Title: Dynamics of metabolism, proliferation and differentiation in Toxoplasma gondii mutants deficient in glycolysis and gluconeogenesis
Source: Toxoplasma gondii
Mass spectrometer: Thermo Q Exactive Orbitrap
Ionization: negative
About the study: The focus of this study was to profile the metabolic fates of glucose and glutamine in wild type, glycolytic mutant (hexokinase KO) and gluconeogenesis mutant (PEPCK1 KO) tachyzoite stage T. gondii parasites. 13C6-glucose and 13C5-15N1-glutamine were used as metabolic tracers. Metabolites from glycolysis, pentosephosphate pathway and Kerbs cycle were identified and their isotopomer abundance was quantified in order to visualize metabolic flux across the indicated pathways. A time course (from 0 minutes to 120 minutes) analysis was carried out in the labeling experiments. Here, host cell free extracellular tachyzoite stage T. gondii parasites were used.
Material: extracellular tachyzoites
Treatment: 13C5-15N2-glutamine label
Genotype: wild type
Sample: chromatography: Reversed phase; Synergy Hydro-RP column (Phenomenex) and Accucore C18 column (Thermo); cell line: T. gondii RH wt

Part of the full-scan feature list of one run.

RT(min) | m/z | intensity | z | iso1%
12.26 | 517.256 | 5.1e4 | 1 | 36
12.26 | 563.262 | 3.6e4 | 1 | 35
12.26 | 860.301 | 9.1e4 | 1 | 46
12.28 | 249.067 | 1.7e5 | - | -
12.29 | 473.177 | 3.7e4 | - | -
12.31 | 434.165 | 5.2e4 | 1 | 24
12.31 | 280.983 | 5.0e4 | - | -
12.31 | 472.173 | 1.1e5 | - | -
12.31 | 296.112 | 1.0e5 | 1 | 12
12.32 | 252.103 | 4.0e4 | - | -
12.33 | 344.150 | 9.1e4 | 1 | 24
12.33 | 611.215 | 3.4e4 | - | -
12.33 | 287.150 | 3.3e4 | - | -
12.33 | 565.210 | 7.8e4 | - | -
12.33 | 344.979 | 7.6e4 | - | -
12.33 | 380.127 | 3.8e4 | - | -
12.33 | 659.264 | 3.7e4 | - | -
12.36 | 215.128 | 2.6e5 | 1 | 13
12.36 | 417.214 | 7.3e4 | 1 | 28
12.37 | 219.043 | 8.1e4 | - | -
12.39 | 563.262 | 7.4e4 | - | -
12.39 | 505.184 | 3.9e4 | 1 | 26
12.41 | 591.191 | 5.6e4 | 1 | 28
12.41 | 555.213 | 9.3e4 | 1 | 29
12.41 | 473.162 | 4.9e4 | - | -
12.43 | 275.187 | 3.7e4 | - | -
12.45 | 742.274 | 9.4e4 | 1 | 38
12.46 | 528.276 | 1.2e5 | 1 | 31
12.46 | 329.234 | 1.1e5 | - | -
12.46 | 771.251 | 3.5e4 | 1 | 44
12.47 | 720.253 | 3.3e4 | - | -
12.47 | 242.176 | 3.1e5 | 1 | 14
12.50 | 447.188 | 4.2e4 | 1 | 23
12.51 | 183.004 | 4.6e4 | - | -
12.52 | 165.978 | 1.3e5 | 1 | 9
12.53 | 445.115 | 1.8e5 | 1 | 25
12.61 | 223.097 | 5.7e4 | - | -
12.61 | 423.133 | 1.5e5 | - | -
12.61 | 425.130 | 4.7e4 | 1 | 19
12.64 | 555.214 | 1.5e5 | 1 | 27
12.69 | 481.091 | 6.0e4 | - | -
12.70 | 403.094 | 3.3e4 | - | -
12.71 | 491.120 | 7.7e4 | - | -
12.71 | 227.129 | 5.4e4 | - | -
12.72 | 357.062 | 3.1e5 | 1 | 18
12.75 | 817.332 | 7.7e4 | - | -
12.77 | 854.311 | 5.3e4 | - | -
12.77 | 864.340 | 7.0e4 | - | -
12.77 | 351.218 | 4.8e4 | 1 | 25
12.77 | 186.103 | 3.8e4 | - | -
12.78 | 431.229 | 1.9e5 | 1 | 22
12.79 | 863.337 | 1.3e5 | - | -
12.79 | 818.335 | 3.8e4 | - | -
12.79 | 855.307 | 4.4e4 | - | -
12.80 | 853.308 | 1.0e5 | - | -
12.81 | 515.227 | 3.4e4 | - | -
12.82 | 342.229 | 3.5e4 | - | -
12.84 | 146.960 | 8.8e4 | - | -
12.86 | 152.034 | 5.5e4 | - | -
12.91 | 221.082 | 4.6e4 | - | -
12.91 | 523.186 | 4.1e4 | - | -
12.91 | 417.156 | 3.6e4 | 1 | 31
12.92 | 219.043 | 4.6e4 | - | -
12.93 | 301.166 | 3.3e4 | - | -
12.95 | 765.263 | 3.5e4 | 1 | 39
12.96 | 453.133 | 7.2e4 | - | -
12.97 | 430.102 | 7.6e4 | - | -
12.98 | 463.162 | 5.9e4 | - | -
12.99 | 429.098 | 3.4e5 | - | -
13.03 | 394.976 | 8.5e4 | - | -
13.03 | 229.144 | 2.7e5 | 1 | 15
13.05 | 330.980 | 3.4e4 | - | -
13.08 | 179.071 | 4.0e4 | - | -
13.11 | 745.311 | 3.3e4 | 1 | 39
13.13 | 394.227 | 1.2e5 | - | -
13.14 | 269.140 | 5.9e4 | - | -
13.16 | 502.173 | 7.5e4 | 1 | 26
13.16 | 490.143 | 9.8e4 | 1 | 29
13.17 | 417.156 | 3.7e4 | - | -
13.17 | 463.162 | 1.9e5 | 1 | 27
13.17 | 453.133 | 1.9e5 | 1 | 25
13.19 | 301.166 | 4.1e4 | - | -
13.20 | 533.225 | 6.1e4 | 1 | 31
13.23 | 327.218 | 4.4e4 | - | -
13.26 | 329.234 | 6.4e4 | 1 | 19
13.27 | 173.118 | 2.9e5 | - | -
13.28 | 169.086 | 1.2e5 | 1 | 11
13.28 | 449.151 | 6.8e4 | - | -
13.28 | 200.119 | 3.4e4 | - | -
13.29 | 537.202 | 1.6e5 | 1 | 31
13.30 | 501.225 | 8.3e4 | - | -
13.30 | 586.242 | 4.6e4 | 1 | 33
13.31 | 547.231 | 9.8e4 | 1 | 36
13.32 | 429.203 | 9.0e4 | 1 | 24
13.32 | 415.152 | 5.3e4 | - | -
13.32 | 405.123 | 3.8e4 | - | -
13.33 | 253.145 | 6.5e4 | 1 | 21
13.33 | 484.269 | 5.9e4 | - | -
13.33 | 475.209 | 5.5e4 | 1 | 33
13.33 | 514.220 | 3.3e4 | 1 | 35
13.34 | 295.109 | 1.0e5 | - | -
13.34 | 465.180 | 9.0e4 | - | -
13.36 | 426.968 | 2.4e5 | - | -
13.36 | 627.282 | 4.4e4 | - | -
13.38 | 447.135 | 2.8e5 | - | -
13.40 | 448.138 | 6.2e4 | - | -
13.41 | 830.441 | 9.9e4 | 1 | 45
13.42 | 227.129 | 1.4e5 | - | -
13.44 | 387.287 | 4.7e4 | - | -
13.47 | 340.213 | 5.7e4 | - | -
13.49 | 330.049 | 4.5e4 | - | -
13.50 | 160.051 | 5.5e4 | - | -
13.53 | 315.182 | 1.2e5 | 1 | 22
13.53 | 484.269 | 4.3e4 | - | -
13.53 | 670.260 | 3.8e4 | - | -
13.55 | 627.282 | 7.1e4 | 1 | 43
13.56 | 289.106 | 8.2e4 | 1 | 16
13.56 | 221.118 | 5.6e4 | - | -
13.56 | 357.094 | 4.4e4 | - | -
13.57 | 347.065 | 3.3e4 | - | -
13.59 | 166.050 | 3.5e4 | - | -
13.64 | 566.347 | 7.6e4 | - | -
13.64 | 447.167 | 1.3e5 | 1 | 28
13.65 | 437.138 | 7.0e4 | 1 | 23
13.67 | 207.102 | 1.3e5 | - | -
13.70 | 154.898 | 3.5e4 | - | -
13.71 | 251.093 | 1.5e5 | 1 | 13
13.71 | 510.265 | 7.2e4 | 1 | 27
13.72 | 444.973 | 9.0e4 | - | -
13.72 | 183.102 | 4.2e4 | - | -
13.75 | 351.185 | 3.7e4 | - | -
13.77 | 510.285 | 3.7e4 | 1 | 31
13.80 | 670.260 | 7.5e4 | 2 | 62
13.84 | 268.986 | 3.8e4 | - | -
13.85 | 266.989 | 9.8e4 | - | -
13.88 | 437.138 | 1.6e5 | - | -
13.88 | 439.134 | 5.2e4 | 1 | 29
13.88 | 486.178 | 3.7e4 | - | -
13.89 | 165.055 | 6.7e4 | - | -
13.89 | 438.141 | 4.2e4 | - | -
13.90 | 447.167 | 2.2e5 | 1 | 28
13.97 | 429.081 | 1.9e5 | - | -
13.99 | 430.084 | 5.4e4 | - | -
13.99 | 542.311 | 4.3e4 | 1 | 35
14.01 | 254.148 | 5.4e4 | - | -
14.01 | 325.202 | 5.1e4 | 1 | 19
14.01 | 249.113 | 9.5e4 | 1 | 16
14.01 | 209.154 | 7.4e4 | - | -
14.02 | 253.145 | 3.0e5 | - | -
14.02 | 102.956 | 4.7e4 | - | -
14.10 | 313.239 | 3.4e4 | - | -
14.16 | 397.112 | 1.9e5 | 1 | 27
14.16 | 317.831 | 4.2e4 | - | -
14.20 | 191.107 | 3.9e4 | - | -
14.20 | 177.091 | 9.3e4 | - | -
14.25 | 329.234 | 4.6e4 | - | -
14.26 | 188.137 | 3.5e4 | - | -
14.27 | 309.171 | 1.5e5 | - | -
14.29 | 187.133 | 2.8e5 | - | -
14.30 | 544.262 | 1.2e5 | - | -
14.32 | 549.105 | 8.3e4 | - | -
14.36 | 172.829 | 3.6e4 | - | -
14.38 | 593.131 | 5.2e4 | - | -
14.38 | 468.237 | 4.6e4 | - | -
14.40 | 378.286 | 3.4e4 | - | -
14.42 | 409.094 | 4.8e4 | - | -
14.42 | 339.182 | 3.9e4 | - | -
14.43 | 454.018 | 3.9e4 | - | -
14.43 | 400.174 | 8.9e4 | 1 | 21
14.43 | 393.101 | 8.4e4 | - | -
14.43 | 168.835 | 4.7e4 | - | -
14.43 | 540.331 | 4.7e4 | - | -
14.43 | 235.134 | 4.7e4 | - | -
14.44 | 351.135 | 2.1e5 | 1 | 21
14.44 | 477.323 | 1.2e5 | 1 | 40
14.44 | 215.009 | 9.4e4 | - | -
14.44 | 242.148 | 6.9e4 | - | -
14.44 | 268.801 | 4.4e4 | - | -
14.44 | 220.146 | 2.9e5 | 1 | 10
14.44 | 170.832 | 6.3e4 | - | -
14.44 | 419.049 | 5.1e4 | - | -
14.45 | 423.134 | 5.8e4 | - | -
14.45 | 421.046 | 3.6e4 | - | -
14.45 | 407.169 | 1.3e5 | - | -
14.45 | 222.158 | 9.1e4 | - | -
14.45 | 429.151 | 7.7e4 | - | -
14.46 | 456.015 | 3.8e4 | - | -
14.46 | 197.154 | 3.7e4 | - | -
14.46 | 356.172 | 7.9e4 | - | -
14.46 | 352.159 | 5.3e4 | - | -
14.47 | 494.970 | 8.4e4 | - | -
14.47 | 419.122 | 5.8e4 | - | -
14.47 | 293.318 | 4.6e4 | - | -
14.47 | 315.001 | 5.7e4 | - | -
14.47 | 277.010 | 3.3e4 | - | -
14.48 | 257.176 | 1.8e5 | 1 | 19
14.50 | 570.278 | 2.8e5 | - | -
14.50 | 401.294 | 4.5e4 | - | -
14.51 | 411.323 | 5.6e4 | - | -
14.55 | 424.248 | 2.0e5 | 1 | 25
14.57 | 343.213 | 5.0e4 | - | -
14.61 | 207.139 | 1.2e5 | - | -
14.65 | 529.256 | 9.6e4 | 1 | 33
14.66 | 601.325 | 5.1e4 | - | -
14.70 | 315.834 | 5.7e4 | - | -
14.73 | 571.280 | 6.3e4 | - | -
14.75 | 498.263 | 1.7e5 | 1 | 26
14.76 | 264.124 | 4.1e4 | - | -
14.77 | 213.149 | 3.9e4 | - | -
14.77 | 116.927 | 2.0e5 | - | -
14.79 | 495.257 | 1.7e5 | - | -
14.79 | 360.276 | 5.3e4 | - | -
14.80 | 637.261 | 4.0e4 | - | -
14.80 | 560.229 | 3.7e4 | - | -
14.80 | 570.258 | 3.5e4 | - | -
14.81 | 425.251 | 3.8e4 | - | -
14.82 | 309.171 | 2.3e5 | - | -
14.82 | 452.279 | 4.3e4 | - | -
14.82 | 167.836 | 4.7e4 | - | -
14.82 | 557.274 | 4.1e4 | - | -
14.83 | 310.174 | 4.7e4 | - | -
14.83 | 424.248 | 1.5e5 | - | -
14.83 | 594.323 | 6.9e4 | 1 | 42
14.83 | 556.269 | 4.7e4 | - | -
14.83 | 581.291 | 4.1e4 | - | -
14.84 | 502.271 | 2.7e5 | 1 | 30
14.84 | 551.312 | 5.0e4 | - | -
14.84 | 496.259 | 3.4e4 | - | -
14.84 | 536.300 | 6.1e4 | - | -
14.85 | 378.242 | 7.2e4 | - | -
14.85 | 580.288 | 1.3e5 | - | -
14.86 | 191.107 | 3.7e4 | - | -
14.87 | 435.252 | 4.0e4 | - | -
14.88 | 223.170 | 5.1e4 | - | -
14.88 | 169.833 | 4.9e4 | - | -
14.89 | 314.047 | 3.5e4 | - | -
14.90 | 481.314 | 2.2e5 | - | -
14.91 | 287.223 | 5.6e4 | - | -
14.91 | 410.222 | 4.4e4 | - | -
14.91 | 374.245 | 1.1e5 | 1 | 21
14.91 | 459.262 | 9.5e4 | 1 | 38
14.91 | 433.228 | 4.2e4 | - | -
14.92 | 364.005 | 5.9e4 | - | -
14.92 | 422.159 | 1.2e5 | - | -
14.92 | 343.213 | 6.5e4 | - | -
14.92 | 424.156 | 4.0e4 | - | -
14.92 | 439.213 | 3.8e4 | - | -
14.93 | 470.195 | 2.6e5 | 1 | 27
14.93 | 499.171 | 3.2e4 | - | -
14.94 | 444.162 | 4.4e4 | - | -
14.94 | 432.188 | 3.1e5 | 1 | 21
14.94 | 482.316 | 4.6e4 | - | -
14.94 | 493.284 | 4.2e4 | - | -
14.95 | 423.152 | 1.8e5 | - | -
14.95 | 221.842 | 8.8e4 | - | -
14.95 | 489.284 | 4.2e4 | - | -
14.95 | 162.019 | 3.7e4 | - | -
14.95 | 518.252 | 7.9e4 | 1 | 29
14.96 | 508.223 | 3.9e4 | - | -
14.96 | 586.316 | 5.4e4 | - | -
14.97 | 134.048 | 6.3e4 | - | -
14.98 | 317.140 | 5.3e4 | - | -
14.98 | 255.160 | 4.3e4 | - | -
14.99 | 264.124 | 5.5e4 | - | -
15.00 | 310.174 | 5.7e4 | - | -
15.00 | 474.263 | 3.5e4 | - | -
15.01 | 309.171 | 2.6e5 | - | -
15.01 | 215.128 | 3.7e4 | - | -
15.04 | 548.298 | 3.9e4 | - | -
15.04 | 497.397 | 3.8e4 | - | -
15.05 | 265.851 | 6.9e4 | - | -
15.06 | 732.359 | 8.8e4 | 1 | 37
15.06 | 504.268 | 7.2e4 | - | -
15.06 | 503.275 | 5.5e4 | - | -
15.06 | 551.312 | 4.0e4 | - | -
15.07 | 325.054 | 5.2e4 | - | -
15.07 | 580.288 | 1.0e5 | - | -
15.09 | 134.048 | 7.3e4 | - | -
15.11 | 321.171 | 3.6e4 | - | -
15.11 | 620.293 | 3.1e5 | - | -
15.11 | 219.845 | 1.3e5 | - | -
15.11 | 313.239 | 9.2e4 | - | -
15.13 | 568.363 | 1.2e5 | - | -
15.13 | 502.339 | 8.3e4 | - | -
15.13 | 287.223 | 4.3e4 | - | -
15.14 | 267.848 | 4.8e4 | - | -
15.15 | 159.859 | 3.8e4 | - | -
15.16 | 518.252 | 3.6e4 | - | -
15.16 | 544.967 | 1.5e5 | - | -
15.16 | 188.932 | 7.1e4 | - | -
15.16 | 189.931 | 5.3e4 | - | -
15.16 | 251.148 | 4.0e4 | - | -
15.18 | 158.846 | 3.0e5 | - | -
15.18 | 526.352 | 1.1e5 | 1 | 34
15.18 | 506.326 | 3.4e4 | - | -
15.19 | 221.903 | 4.5e4 | - | -
15.20 | 215.009 | 6.6e4 | - | -
15.20 | 687.277 | 4.5e4 | - | -
15.20 | 528.287 | 2.9e5 | - | -
15.20 | 380.258 | 7.3e4 | - | -
15.20 | 569.366 | 4.5e4 | - | -
15.20 | 562.316 | 3.4e4 | - | -
15.21 | 271.192 | 1.3e5 | 1 | 18
15.21 | 530.283 | 9.2e4 | 1 | 28
15.21 | 138.859 | 5.4e4 | - | -
15.22 | 301.158 | 7.2e4 | - | -
15.22 | 607.309 | 3.7e4 | - | -
15.22 | 163.839 | 1.2e5 | - | -
15.22 | 577.327 | 6.4e4 | - | -
15.22 | 556.326 | 4.3e4 | - | -
15.22 | 596.273 | 4.2e4 | - | -
15.22 | 351.185 | 3.7e4 | - | -
15.23 | 195.138 | 1.8e5 | 1 | 14
15.23 | 161.842 | 1.3e5 | - | -
15.23 | 249.113 | 7.6e4 | - | -
15.23 | 478.294 | 5.5e4 | - | -
15.23 | 684.246 | 4.4e4 | - | -
15.23 | 413.997 | 3.9e4 | - | -
15.23 | 606.304 | 1.4e5 | - | -
15.23 | 529.290 | 7.8e4 | - | -
15.24 | 201.149 | 1.4e5 | 1 | 14
15.24 | 158.978 | 1.2e5 | - | -
15.24 | 168.835 | 4.3e4 | - | -
15.24 | 146.922 | 3.5e4 | - | -
15.25 | 181.852 | 5.4e4 | - | -
15.25 | 408.252 | 5.3e4 | - | -
15.25 | 145.941 | 4.4e4 | - | -
15.26 | 479.338 | 4.6e4 | - | -
15.26 | 237.091 | 2.2e5 | - | -
15.26 | 643.290 | 1.6e5 | - | -
15.26 | 362.876 | 5.5e4 | - | -
15.27 | 191.931 | 3.7e4 | - | -
15.28 | 170.870 | 2.3e5 | - | -
15.28 | 166.832 | 1.6e5 | - | -
15.28 | 197.118 | 3.9e4 | - | -
15.28 | 123.945 | 3.2e4 | - | -
15.29 | 128.877 | 1.3e5 | - | -
15.29 | 217.865 | 4.5e4 | - | -
15.29 | 126.880 | 2.2e5 | - | -
15.29 | 483.319 | 5.1e4 | - | -
15.29 | 139.039 | 3.5e4 | - | -
15.29 | 538.194 | 3.4e4 | - | -
15.29 | 524.300 | 5.3e4 | - | -
15.30 | 644.293 | 6.3e4 | - | -
15.30 | 551.162 | 3.7e4 | - | -
15.30 | 657.327 | 5.9e4 | - | -
15.30 | 254.775 | 3.6e4 | - | -
15.31 | 521.272 | 7.2e4 | - | -
15.31 | 294.179 | 7.0e4 | - | -
15.33 | 293.176 | 3.0e5 | - | -
15.33 | 215.868 | 6.9e4 | - | -
15.33 | 350.982 | 8.1e4 | - | -
15.33 | 421.284 | 7.0e4 | - | -
15.33 | 336.859 | 6.0e4 | - | -
15.33 | 520.269 | 2.4e5 | - | -
15.33 | 237.091 | 1.9e5 | - | -
15.33 | 189.857 | 1.1e5 | - | -
15.34 | 595.290 | 2.4e5 | - | -
15.34 | 328.981 | 1.4e5 | - | -
15.34 | 187.860 | 1.4e5 | - | -
15.34 | 299.919 | 3.6e4 | - | -
15.34 | 117.928 | 3.2e4 | - | -
15.35 | 592.266 | 8.4e4 | 1 | 36
15.35 | 193.876 | 6.1e4 | - | -
15.35 | 103.919 | 4.8e4 | - | -
15.35 | 249.150 | 4.5e4 | - | -
15.35 | 596.294 | 8.2e4 | - | -
15.35 | 244.985 | 3.3e4 | - | -
15.36 | 215.009 | 7.3e4 | - | -
15.36 | 122.893 | 5.8e4 | - | -
15.36 | 102.948 | 4.4e4 | - | -
15.36 | 165.836 | 4.4e4 | - | -
15.37 | 194.924 | 3.7e4 | - | -
15.37 | 455.242 | 3.4e4 | - | -
15.37 | 141.055 | 3.7e4 | - | -
15.37 | 157.862 | 6.7e4 | - | -
15.37 | 252.778 | 5.2e4 | - | -
15.37 | 144.942 | 5.2e4 | - | -
15.37 | 311.187 | 3.5e4 | - | -
15.37 | 179.879 | 3.3e4 | - | -
15.38 | 544.268 | 9.4e4 | 1 | 25
15.38 | 326.903 | 7.9e4 | - | -
15.38 | 143.864 | 6.6e4 | - | -
15.38 | 582.238 | 5.1e4 | - | -
15.38 | 384.862 | 4.6e4 | - | -
15.38 | 232.931 | 4.0e4 | - | -
15.38 | 423.873 | 3.8e4 | - | -
15.38 | 180.899 | 2.2e5 | - | -
15.38 | 141.867 | 8.8e4 | - | -
15.38 | 182.896 | 7.4e4 | - | -
15.38 | 306.919 | 4.0e4 | - | -
15.39 | 209.833 | 4.2e4 | - | -
15.39 | 237.091 | 1.6e5 | - | -
15.39 | 255.233 | 3.4e4 | - | -
15.40 | 646.209 | 4.8e4 | - | -
15.40 | 636.254 | 3.3e4 | - | -
15.41 | 552.368 | 7.7e4 | - | -
15.41 | 502.285 | 2.1e5 | 1 | 16
15.41 | 558.238 | 1.1e5 | 1 | 30
15.41 | 482.316 | 3.7e4 | - | -
